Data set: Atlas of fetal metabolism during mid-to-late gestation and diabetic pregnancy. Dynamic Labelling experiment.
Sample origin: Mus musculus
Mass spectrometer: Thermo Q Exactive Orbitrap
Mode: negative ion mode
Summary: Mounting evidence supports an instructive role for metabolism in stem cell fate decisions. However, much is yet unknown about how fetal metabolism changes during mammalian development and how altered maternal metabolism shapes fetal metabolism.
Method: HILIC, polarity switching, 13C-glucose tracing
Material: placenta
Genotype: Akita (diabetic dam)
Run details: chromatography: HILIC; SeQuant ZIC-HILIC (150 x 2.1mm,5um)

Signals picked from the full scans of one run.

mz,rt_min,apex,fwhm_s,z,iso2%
482.824,12.45,1.1e4,107,-,-
433.947,12.45,1.0e4,107,-,-
437.825,12.45,8.8e3,52,-,-
416.852,12.45,8.7e3,55,-,-
272.921,12.45,8.0e3,65,-,-
320.894,12.51,5.4e4,466,-,-
542.791,12.51,1.1e4,111,-,-
262.918,12.51,1.1e4,90,-,-
119.033,12.56,7.8e3,41,-,-
253.926,12.56,6.9e3,28,-,-
342.872,12.56,6.8e3,24,-,-
315.040,12.62,8.9e3,79,-,-
155.958,12.62,7.0e3,24,-,-
216.050,12.68,1.7e5,14,-,-
386.006,12.68,1.6e5,14,-,-
172.060,12.68,8.7e4,14,-,-
110.023,12.68,7.6e4,17,-,-
407.988,12.68,6.6e4,14,-,-
208.933,12.68,5.5e4,50,-,-
146.044,12.68,5.3e4,17,-,-
128.526,12.68,4.2e4,14,-,-
286.911,12.68,2.8e4,50,-,-
336.897,12.68,2.7e4,198,-,-
210.930,12.68,2.3e4,47,-,-
310.901,12.68,1.7e4,170,-,-
288.908,12.68,1.2e4,47,-,-
120.995,12.68,1.1e4,107,-,-
388.890,12.68,1.1e4,17,-,-
154.049,12.68,9.9e3,41,-,-
137.023,12.68,9.2e3,207,-,-
392.833,12.68,8.9e3,72,-,-
169.122,12.68,8.1e3,85,-,-
122.034,12.73,2.2e4,51,-,-
131.035,12.73,2.1e4,75,-,-
136.935,12.73,1.2e4,372,-,-
246.056,12.73,1.1e4,44,-,-
286.889,12.73,8.8e3,28,-,-
520.808,12.79,1.3e4,120,-,-
246.897,12.79,1.2e4,54,-,-
136.890,12.85,1.0e4,27,-,-
194.090,12.90,5.1e4,37,-,-
210.084,12.90,3.0e4,33,-,-
145.102,12.90,1.8e4,27,-,-
568.952,12.90,1.3e4,30,-,-
281.150,12.90,8.6e3,36,-,-
357.025,12.96,1.5e5,27,1,-
319.062,12.96,1.3e5,20,-,-
291.054,12.96,1.3e5,23,-,-
203.055,12.96,1.1e5,27,-,-
397.017,12.96,7.7e4,27,-,-
265.056,12.96,5.0e4,20,-,-
205.053,12.96,4.4e4,27,-,-
251.061,12.96,4.1e4,20,-,-
143.081,12.96,3.9e4,27,-,-
372.999,12.96,3.9e4,27,-,-
181.058,12.96,3.8e4,27,-,-
223.087,12.96,3.7e4,20,-,-
459.140,12.96,3.5e4,16,-,-
327.030,12.96,3.4e4,23,-,-
287.038,12.96,3.3e4,23,-,-
356.184,12.96,3.3e4,30,-,-
419.148,12.96,3.2e4,16,-,-
300.054,12.96,3.2e4,20,-,-
230.074,12.96,3.1e4,27,-,-
440.104,12.96,3.1e4,20,-,-
307.028,12.96,2.9e4,20,-,-
412.991,12.96,2.5e4,23,-,-
269.072,12.96,2.5e4,20,-,-
334.140,12.96,2.5e4,20,-,-
199.068,12.96,2.2e4,20,-,-
488.980,12.96,2.1e4,23,-,-
565.104,12.96,2.0e4,16,-,-
329.158,12.96,2.0e4,16,-,-
631.076,12.96,1.7e4,16,-,-
257.923,12.96,1.7e4,534,-,-
393.002,12.96,1.5e4,23,-,-
546.068,12.96,1.3e4,20,-,-
518.955,12.96,1.3e4,20,-,-
482.972,12.96,1.3e4,23,-,-
165.063,12.96,1.2e4,16,-,-
301.064,12.96,1.1e4,13,-,-
267.035,12.96,1.1e4,16,-,-
457.018,12.96,1.1e4,13,-,-
149.059,12.96,1.0e4,23,-,-
340.046,12.96,9.9e3,16,-,-
87.055,12.96,9.0e3,104,-,-
386.180,12.96,8.0e3,58,-,-
129.999,12.96,7.2e3,34,-,-
299.258,12.96,6.7e3,36,-,-
462.989,13.01,5.8e4,30,-,-
229.079,13.01,5.7e4,37,-,-
525.112,13.01,3.1e4,16,-,-
146.094,13.01,3.0e4,23,-,-
145.091,13.01,2.7e4,23,-,-
141.065,13.01,2.5e4,33,-,-
374.132,13.01,2.0e4,23,-,-
406.018,13.01,1.9e4,23,-,-
448.988,13.01,1.6e4,16,-,-
604.912,13.01,1.2e4,20,-,-
504.953,13.01,1.0e4,17,-,-
432.994,13.01,9.5e3,23,-,-
417.178,13.01,8.8e3,27,-,-
141.054,13.01,7.3e3,47,-,-
337.184,13.07,2.8e4,30,-,-
502.982,13.07,2.6e4,30,-,-
478.963,13.07,2.0e4,27,-,-
94.982,13.07,1.9e4,27,-,-
480.096,13.07,1.6e4,23,-,-
588.940,13.07,8.1e3,16,-,-
126.054,13.12,2.7e4,50,-,-
233.923,13.18,3.7e4,372,-,-
156.950,13.23,1.5e4,392,-,-
220.917,13.23,9.9e3,107,-,-
293.890,13.23,7.5e3,16,-,-
298.912,13.29,3.9e4,580,-,-
276.931,13.29,2.3e4,433,-,-
292.890,13.34,3.5e4,170,-,-
433.947,13.34,7.7e3,20,-,-
370.870,13.40,1.1e4,118,-,-
120.995,13.40,1.0e4,33,-,-
321.894,13.40,1.0e4,238,-,-
342.871,13.40,9.1e3,23,-,-
98.950,13.40,7.1e3,16,-,-
156.943,13.45,5.3e4,329,-,-
234.920,13.45,2.4e4,295,-,-
116.933,13.45,9.3e3,93,-,-
234.871,13.45,6.9e3,40,-,-
341.190,13.51,3.2e4,23,-,-
382.864,13.51,7.6e3,23,-,-
235.077,13.56,1.6e5,23,1,-
301.049,13.56,1.4e5,23,-,-
369.196,13.56,6.4e4,17,-,-
341.041,13.56,6.4e4,23,-,-
407.013,13.56,5.3e4,23,-,-
391.178,13.56,2.6e4,17,-,-
279.067,13.56,2.6e4,23,-,-
362.146,13.56,2.5e4,23,-,-
293.062,13.56,2.5e4,20,-,-
384.190,13.56,2.5e4,20,-,-
447.005,13.56,2.0e4,23,-,-
385.031,13.56,2.0e4,23,-,-
512.976,13.56,1.7e4,20,-,-
315.043,13.56,1.6e4,33,-,-
384.128,13.56,1.5e4,20,-,-
422.987,13.56,1.5e4,20,-,-
257.085,13.56,1.2e4,17,-,-
116.078,13.56,7.9e3,104,-,-
173.956,13.62,1.2e5,401,-,-
156.076,13.62,9.8e4,23,-,-
174.953,13.62,7.5e4,428,-,-
174.100,13.62,4.0e4,23,-,-
317.023,13.62,2.9e4,20,-,-
284.070,13.62,2.1e4,17,-,-
211.059,13.62,1.9e4,23,-,-
337.026,13.62,1.7e4,20,-,-
357.015,13.62,1.5e4,20,-,-
251.051,13.62,1.2e4,20,-,-
194.032,13.62,1.0e4,13,-,-
361.002,13.62,8.9e3,43,-,-
408.898,13.62,7.2e3,26,-,-
155.945,13.68,8.0e4,415,-,-
166.060,13.68,2.4e4,43,-,-
197.956,13.68,1.5e4,745,-,-
238.928,13.68,1.0e4,90,-,-
260.128,13.68,9.4e3,292,-,-
216.087,13.68,8.3e3,70,-,-
182.930,13.68,7.9e3,57,-,-
156.954,13.73,3.6e4,332,-,-
166.046,13.73,1.5e4,73,-,-
120.044,13.73,9.3e3,60,-,-
461.158,13.73,8.6e3,73,-,-
211.107,13.73,8.2e3,27,-,-
235.133,13.73,7.8e3,30,-,-
299.258,13.73,7.4e3,20,-,-
235.120,13.78,5.5e4,342,1,-
184.966,13.78,3.8e4,372,-,-
144.044,13.78,2.7e4,703,-,-
166.956,13.78,2.0e4,369,-,-
291.199,13.78,1.2e4,736,-,-
236.920,13.78,1.2e4,128,-,-
272.921,13.78,1.2e4,60,-,-
386.180,13.78,1.1e4,34,-,-
305.214,13.78,1.0e4,193,-,-
262.144,13.78,9.9e3,169,-,-
140.985,13.78,9.7e3,63,-,-
127.038,13.78,8.9e3,294,-,-
322.884,13.78,8.1e3,37,-,-
145.060,13.78,7.9e3,17,-,-
292.191,13.78,7.7e3,87,-,-
215.091,13.78,7.7e3,37,-,-
456.831,13.78,7.5e3,30,-,-
144.974,13.84,6.2e4,40,-,-
237.931,13.84,4.1e4,80,-,-
171.959,13.84,3.7e4,333,-,-
188.034,13.84,3.3e4,693,-,-
209.089,13.84,2.5e4,64,-,-
236.104,13.84,1.8e4,503,-,-
294.178,13.84,1.7e4,595,-,-
381.201,13.84,1.7e4,395,-,-
199.005,13.84,1.6e4,667,-,-
222.926,13.84,1.5e4,37,-,-
439.965,13.84,1.2e4,23,-,-
124.990,13.84,1.0e4,200,-,-
481.983,13.84,9.7e3,13,-,-
318.025,13.84,9.5e3,17,-,-
326.850,13.84,8.6e3,165,-,-
340.006,13.84,8.4e3,17,-,-
461.947,13.84,7.0e3,14,-,-
198.953,13.90,4.9e4,734,-,-
178.932,13.90,2.3e4,408,-,-
253.905,13.90,1.2e4,204,-,-
262.918,13.90,1.1e4,155,-,-
235.180,13.90,1.1e4,163,-,-
172.991,13.90,1.0e4,216,-,-
260.879,13.90,8.8e3,73,-,-
300.902,13.90,8.4e3,27,-,-
207.138,13.90,8.2e3,98,-,-
253.085,13.90,8.2e3,33,-,-
260.928,13.95,2.7e4,396,-,-
440.858,13.95,2.0e4,50,-,-
221.153,13.95,1.8e4,484,-,-
234.932,13.95,1.8e4,680,-,-
210.079,13.95,1.6e4,37,-,-
219.938,13.95,1.3e4,531,-,-
238.899,13.95,7.7e3,37,-,-
220.935,14.01,4.6e4,587,-,-
174.961,14.01,1.8e4,328,-,-
166.046,14.01,1.6e4,129,-,-
426.857,14.01,1.2e4,215,-,-
335.900,14.01,7.4e3,71,-,-
227.164,14.01,6.8e3,24,-,-
137.939,14.07,4.2e4,183,-,-
264.159,14.07,8.8e3,30,-,-
191.056,14.07,8.1e3,67,-,-
149.059,14.07,7.8e3,20,-,-
226.107,14.07,7.7e3,80,-,-
98.950,14.07,6.9e3,20,-,-
109.940,14.12,9.7e3,27,-,-
178.053,14.12,8.0e3,51,-,-
129.999,14.12,7.5e3,57,-,-
483.945,14.18,1.6e4,218,-,-
229.934,14.24,1.1e4,142,-,-
141.029,14.24,7.7e3,47,-,-
536.783,14.24,7.4e3,24,-,-
194.938,14.29,3.7e4,461,-,-
319.898,14.29,1.5e4,429,-,-
433.947,14.29,8.8e3,112,-,-
361.002,14.29,6.4e3,17,-,-
274.924,14.35,8.7e3,47,-,-
71.012,14.35,8.6e3,84,-,-
203.056,14.35,8.2e3,44,-,-
244.165,14.40,3.3e4,20,-,-
201.087,14.40,1.3e4,20,-,-
310.901,14.40,1.3e4,119,-,-
523.937,14.40,8.4e3,72,-,-
280.881,14.46,8.4e3,61,-,-
526.816,14.46,7.0e3,48,-,-
209.100,14.52,7.2e4,24,-,-
249.093,14.52,2.9e4,24,-,-
192.074,14.52,2.9e4,24,-,-
315.065,14.52,2.8e4,24,-,-
170.092,14.52,2.4e4,24,-,-
174.066,14.52,7.8e3,54,-,-
355.057,14.57,1.3e4,20,-,-
281.149,14.57,8.5e3,179,-,-
180.925,14.57,7.6e3,38,-,-
245.077,14.57,7.1e3,13,-,-
128.070,14.57,6.5e3,41,-,-
208.933,14.63,3.5e4,68,-,-
235.180,14.63,7.8e3,20,-,-
109.028,14.63,7.6e3,20,-,-
358.879,14.68,1.8e4,322,-,-
299.912,14.68,8.9e3,64,-,-
96.996,14.68,8.6e3,17,-,-
286.889,14.68,8.1e3,41,-,-
281.901,14.68,7.7e3,75,-,-
417.178,14.68,7.3e3,37,-,-
116.078,14.68,6.8e3,41,-,-
286.911,14.74,1.8e4,61,-,-
176.928,14.74,1.1e4,352,-,-
293.890,14.74,7.2e3,58,-,-
134.893,14.80,2.1e4,58,-,-
327.984,14.80,1.2e4,421,-,-
246.897,14.80,1.0e4,48,-,-
343.869,14.80,9.7e3,68,-,-
386.180,14.80,8.2e3,38,-,-
246.056,14.86,1.0e4,51,-,-
159.892,14.86,7.4e3,31,-,-
125.059,14.86,7.4e3,65,-,-
264.159,14.86,7.1e3,122,-,-
156.893,14.86,6.3e3,38,-,-
210.930,14.91,1.4e4,68,-,-
398.871,14.91,1.1e4,205,-,-
242.872,14.91,9.7e3,38,-,-
239.870,14.91,9.3e3,31,-,-
350.859,14.97,1.9e4,129,-,-
237.870,14.97,1.6e4,139,-,-
135.080,14.97,8.6e3,65,-,-
236.869,14.97,8.5e3,48,-,-
351.858,14.97,7.8e3,38,-,-
300.915,14.97,7.7e3,68,-,-
116.932,14.97,7.1e3,28,-,-
178.053,14.97,7.0e3,78,-,-
461.158,14.97,6.6e3,38,-,-
432.854,14.97,5.8e3,27,-,-
122.034,15.03,2.6e4,131,-,-
274.880,15.03,1.4e4,155,-,-
162.892,15.03,1.3e4,75,-,-
478.807,15.03,8.9e3,79,-,-
194.914,15.03,7.0e3,24,-,-
253.905,15.09,7.6e3,68,-,-
274.924,15.09,7.5e3,48,-,-
116.070,15.09,7.3e3,72,-,-
240.869,15.14,2.2e4,146,-,-
234.871,15.14,1.2e4,142,-,-
103.038,15.14,9.3e3,385,-,-
258.920,15.20,5.6e4,718,-,-
280.902,15.20,4.0e4,613,-,-
238.869,15.20,1.5e4,136,-,-
235.180,15.20,7.8e3,47,-,-
160.891,15.20,7.6e3,55,-,-
172.927,15.26,8.8e3,125,-,-
211.133,15.26,7.4e3,34,-,-
198.965,15.26,7.1e3,17,-,-
437.825,15.32,1.4e4,434,-,-
290.887,15.32,1.0e4,134,-,-
250.035,15.32,8.4e3,276,-,-
152.001,15.32,8.1e3,41,-,-
498.829,15.32,6.8e3,28,-,-
458.805,15.37,7.3e3,41,-,-
354.920,15.37,7.0e3,20,-,-
222.925,15.43,8.2e3,31,-,-
458.850,15.43,8.2e3,41,-,-
124.006,15.49,8.8e4,14,-,-
377.840,15.49,1.1e4,17,-,-
116.078,15.49,8.0e3,47,-,-
172.949,15.49,6.6e3,55,-,-
214.072,15.54,9.5e3,27,-,-
236.920,15.54,6.3e3,17,-,-
166.060,15.60,2.6e4,47,-,-
386.180,15.60,7.4e3,27,-,-
259.920,15.66,1.1e4,385,-,-
356.865,15.66,8.7e3,71,-,-
157.050,15.71,2.3e4,24,-,-
315.040,15.71,8.4e3,61,-,-
72.968,15.71,7.5e3,34,-,-
436.825,15.77,5.3e4,510,-,-
297.242,15.77,8.4e3,77,-,-
520.807,15.88,1.9e4,451,-,-
536.782,15.88,1.1e4,141,-,-
310.884,15.88,7.2e3,44,-,-
71.012,15.88,6.3e3,23,-,-
296.907,15.93,9.6e3,70,-,-
358.847,15.93,8.4e3,43,-,-
299.912,15.93,7.1e3,27,-,-
125.059,15.99,8.6e3,73,-,-
582.781,15.99,8.3e3,50,-,-
162.892,15.99,6.9e3,37,-,-
458.805,16.10,7.9e3,17,-,-
377.858,16.16,1.8e4,516,-,-
498.798,16.16,1.4e4,283,-,-
166.047,16.16,1.1e4,47,-,-
184.936,16.16,8.6e3,131,-,-
200.172,16.16,8.1e3,71,-,-
94.983,16.21,1.9e4,37,-,-
123.900,16.21,9.0e3,60,-,-
145.982,16.21,7.8e3,23,-,-
482.823,16.26,1.7e4,330,-,-
542.789,16.26,1.5e4,212,-,-
185.117,16.26,1.3e4,576,-,-
340.867,16.26,9.3e3,37,-,-
248.079,16.26,7.7e3,40,-,-
122.031,16.26,6.6e3,33,-,-
206.910,16.32,8.1e3,30,-,-
240.949,16.32,7.2e3,43,-,-
540.798,16.38,9.8e3,67,-,-
458.850,16.38,8.2e3,63,-,-
397.836,16.43,1.3e4,120,-,-
442.831,16.43,1.3e4,225,-,-
141.065,16.43,9.7e3,155,-,-
193.071,16.43,9.4e3,33,-,-
133.058,16.43,9.3e3,43,-,-
438.823,16.55,9.2e3,101,-,-
258.902,16.55,7.0e3,20,-,-
416.830,16.60,1.1e4,30,-,-
262.918,16.60,7.2e3,16,-,-
476.817,16.65,2.7e4,405,-,-
469.976,16.65,7.7e3,40,-,-
386.846,16.71,9.6e3,104,-,-
458.805,16.71,9.4e3,102,-,-
286.911,16.88,1.7e4,83,-,-
210.930,16.88,1.7e4,73,-,-
134.893,16.88,1.2e4,60,-,-
358.847,16.88,1.0e4,66,-,-
378.856,16.88,9.0e3,100,-,-
386.180,16.88,7.4e3,66,-,-
139.075,16.88,7.1e3,30,-,-
208.933,16.93,3.7e4,76,-,-
166.060,16.93,2.7e4,47,-,-
569.935,16.93,1.2e4,381,-,-
